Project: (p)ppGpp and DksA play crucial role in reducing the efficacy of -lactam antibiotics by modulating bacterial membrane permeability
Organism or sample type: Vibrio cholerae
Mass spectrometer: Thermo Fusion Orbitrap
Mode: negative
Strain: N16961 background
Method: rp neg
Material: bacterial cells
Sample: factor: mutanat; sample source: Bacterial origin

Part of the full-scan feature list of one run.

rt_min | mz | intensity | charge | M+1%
9.74 | 575.0328 | 1.5e4 | - | -
9.74 | 727.0390 | 1.5e4 | - | -
9.74 | 459.3270 | 1.5e4 | - | -
9.74 | 536.9806 | 1.4e4 | - | -
9.77 | 617.0043 | 3.3e4 | - | -
9.77 | 583.0020 | 3.2e4 | - | -
9.77 | 687.0074 | 3.1e4 | - | -
9.77 | 579.0077 | 2.9e4 | - | -
9.77 | 681.0168 | 2.6e4 | - | -
9.77 | 595.0384 | 2.6e4 | - | -
9.77 | 519.0069 | 2.6e4 | - | -
9.77 | 545.0047 | 2.4e4 | - | -
9.77 | 513.0176 | 2.4e4 | - | -
9.77 | 506.9891 | 2.4e4 | - | -
9.77 | 543.0262 | 2.3e4 | - | -
9.77 | 661.0303 | 2.3e4 | - | -
9.77 | 647.0508 | 2.3e4 | - | -
9.77 | 677.0419 | 2.2e4 | - | -
9.77 | 629.0047 | 2.2e4 | - | -
9.77 | 603.0082 | 2.1e4 | - | -
9.77 | 398.9870 | 1.9e4 | - | -
9.77 | 635.0144 | 1.8e4 | - | -
9.77 | 620.9985 | 1.8e4 | - | -
9.77 | 591.0083 | 1.8e4 | - | -
9.77 | 495.0273 | 1.7e4 | - | -
9.77 | 591.0264 | 1.7e4 | - | -
9.77 | 588.9924 | 1.7e4 | - | -
9.77 | 649.0302 | 1.6e4 | - | -
9.77 | 160.8420 | 1.4e4 | - | -
9.77 | 402.9808 | 1.4e4 | - | -
9.80 | 552.9919 | 3.2e4 | - | -
9.80 | 631.0200 | 3.1e4 | - | -
9.80 | 564.9919 | 3.0e4 | - | -
9.80 | 733.0296 | 2.5e4 | - | -
9.80 | 719.0139 | 2.5e4 | - | -
9.80 | 489.0157 | 2.4e4 | - | -
9.80 | 645.0356 | 2.3e4 | - | -
9.80 | 422.9876 | 2.3e4 | - | -
9.80 | 501.0162 | 2.2e4 | - | -
9.80 | 593.0053 | 2.1e4 | - | -
9.80 | 627.0082 | 2.0e4 | - | -
9.80 | 494.9886 | 1.9e4 | - | -
9.80 | 515.0312 | 1.8e4 | - | -
9.80 | 650.9906 | 1.8e4 | - | -
9.80 | 653.0051 | 1.8e4 | - | -
9.80 | 523.0195 | 1.8e4 | - | -
9.80 | 553.0281 | 1.8e4 | - | -
9.80 | 623.0139 | 1.6e4 | - | -
9.80 | 612.9930 | 1.5e4 | - | -
9.80 | 691.0208 | 1.5e4 | - | -
9.80 | 677.0052 | 1.5e4 | - | -
9.80 | 729.0547 | 1.4e4 | - | -
9.80 | 689.4964 | 1.4e4 | - | -
9.80 | 685.0113 | 1.3e4 | - | -
9.80 | 623.0328 | 1.3e4 | - | -
9.80 | 709.0480 | 1.2e4 | - | -
9.83 | 157.0117 | 3.3e4 | - | -
9.83 | 466.9938 | 2.9e4 | - | -
9.83 | 393.1719 | 2.9e4 | - | -
9.83 | 649.0107 | 2.8e4 | - | -
9.83 | 475.0001 | 2.8e4 | - | -
9.83 | 525.0165 | 2.7e4 | - | -
9.83 | 663.0264 | 2.7e4 | - | -
9.83 | 481.0118 | 2.5e4 | - | -
9.83 | 536.9979 | 2.2e4 | - | -
9.83 | 442.9953 | 2.2e4 | - | -
9.83 | 559.0015 | 2.2e4 | - | -
9.83 | 492.9914 | 2.1e4 | - | -
9.83 | 788.4781 | 2.1e4 | - | -
9.83 | 611.0332 | 2.0e4 | - | -
9.83 | 643.0201 | 1.8e4 | - | -
9.83 | 573.0174 | 1.7e4 | - | -
9.83 | 496.9851 | 1.7e4 | - | -
9.83 | 603.0251 | 1.6e4 | - | -
9.83 | 571.0384 | 1.6e4 | - | -
9.83 | 160.9760 | 1.6e4 | - | -
9.83 | 672.9923 | 1.6e4 | - | -
9.83 | 704.9985 | 1.5e4 | - | -
9.83 | 579.0636 | 1.3e4 | - | -
9.83 | 737.0042 | 1.3e4 | - | -
9.83 | 682.9966 | 1.3e4 | - | -
9.86 | 410.9875 | 3.4e4 | - | -
9.86 | 561.0169 | 2.9e4 | - | -
9.86 | 596.9982 | 2.9e4 | - | -
9.86 | 531.0081 | 2.8e4 | - | -
9.86 | 533.0222 | 2.6e4 | - | -
9.86 | 512.9983 | 2.5e4 | - | -
9.86 | 526.9952 | 2.5e4 | - | -
9.86 | 524.9978 | 2.5e4 | - | -
9.86 | 528.9915 | 2.3e4 | - | -
9.86 | 539.0136 | 2.2e4 | - | -
9.86 | 617.0239 | 2.2e4 | - | -
9.86 | 634.9949 | 2.1e4 | - | -
9.86 | 667.0016 | 2.0e4 | - | -
9.86 | 574.9955 | 1.8e4 | - | -
9.86 | 699.0076 | 1.7e4 | - | -
9.86 | 644.9987 | 1.6e4 | - | -
9.86 | 570.9831 | 1.6e4 | - | -
9.86 | 621.0358 | 1.6e4 | - | -
9.86 | 603.0446 | 1.6e4 | - | -
